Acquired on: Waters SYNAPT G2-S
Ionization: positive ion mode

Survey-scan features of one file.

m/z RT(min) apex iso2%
489.189 13.96 8.3e2 -
320.115 13.96 7.6e2 -
533.226 13.96 5.5e2 -
681.851 13.96 4.8e2 -
524.226 13.97 8.2e2 -
649.300 13.97 6.7e2 -
158.951 13.97 5.9e2 -
670.827 13.97 5.5e2 -
786.351 13.97 5.6e2 -
447.137 13.97 5.4e2 -
698.332 13.97 4.9e2 -
471.187 13.97 4.7e2 -
828.313 13.97 4.7e2 -
399.357 13.97 4.6e2 -
715.306 13.98 8.2e2 -
439.219 13.98 8.1e2 -
416.159 13.98 7.4e2 -
717.370 13.98 6.9e2 -
362.368 13.98 6.5e2 -
254.121 13.98 5.3e2 -
688.281 13.98 5.3e2 -
626.795 13.98 5.0e2 -
627.277 13.98 4.6e2 -
682.350 13.98 4.6e2 -
418.170 13.99 5.9e2 -
279.133 13.99 5.5e2 -
233.047 13.99 4.8e2 -
730.283 13.99 7.4e2 -
675.324 13.99 7.2e2 -
304.084 13.99 7.1e2 -
696.355 13.99 6.8e2 -
328.120 13.99 5.5e2 -
277.118 13.99 5.4e2 -
296.294 13.99 5.2e2 -
246.079 13.99 5.1e2 -
812.354 13.99 4.7e2 -
644.273 14.01 8.2e2 -
453.189 14.01 6.2e2 -
600.292 14.01 5.5e2 -
752.890 14.01 4.8e2 -
445.181 14.01 4.8e2 -
702.312 14.01 7.1e2 -
693.339 14.01 5.3e2 -
297.145 14.04 4.7e2 -
485.205 14.05 8.1e2 -
660.246 14.05 5.5e2 -
520.233 14.06 5.1e2 -
741.864 14.06 4.9e2 -
261.077 14.06 4.7e2 -
224.092 14.06 4.5e2 -
547.241 14.06 4.5e2 -
471.179 14.07 8.4e2 -
812.340 14.07 7.6e2 -
647.307 14.07 6.7e2 -
887.431 14.07 5.7e2 -
507.216 14.07 5.4e2 -
617.243 14.07 5.1e2 -
523.246 14.07 5.1e2 -
236.091 14.07 4.7e2 -
556.246 14.07 8.7e2 -
621.287 14.07 8.4e2 -
684.322 14.07 6.7e2 -
824.422 14.07 5.2e2 -
433.179 14.07 4.8e2 -
528.754 14.07 4.7e2 -
542.213 14.08 7.7e2 -
599.791 14.08 7.0e2 -
434.194 14.08 6.2e2 -
715.316 14.08 4.7e2 -
576.275 14.11 9.2e2 -
163.042 14.11 5.9e2 -
688.284 14.11 5.2e2 -
692.319 14.11 4.6e2 -
397.142 14.11 6.8e2 -
753.387 14.11 6.2e2 -
595.259 14.11 6.0e2 -
591.275 14.11 5.8e2 -
883.377 14.12 5.6e2 -
474.187 14.12 5.4e2 -
280.095 14.12 4.8e2 -
595.265 14.12 4.7e2 -
431.159 14.13 6.7e2 -
759.323 14.13 4.6e2 -
648.280 14.13 5.7e2 -
652.325 14.13 5.1e2 -
565.270 14.13 5.0e2 -
646.303 14.13 4.6e2 -
675.305 14.14 8.8e2 -
746.358 14.14 8.3e2 -
324.146 14.14 8.3e2 -
576.268 14.14 8.1e2 -
533.228 14.14 7.8e2 -
518.175 14.14 6.2e2 -
788.401 14.14 5.7e2 -
418.151 14.14 5.5e2 -
396.196 14.14 5.5e2 -
309.007 14.14 5.0e2 -
761.217 14.14 4.9e2 -
489.205 14.14 8.3e2 -
834.236 14.14 7.6e2 -
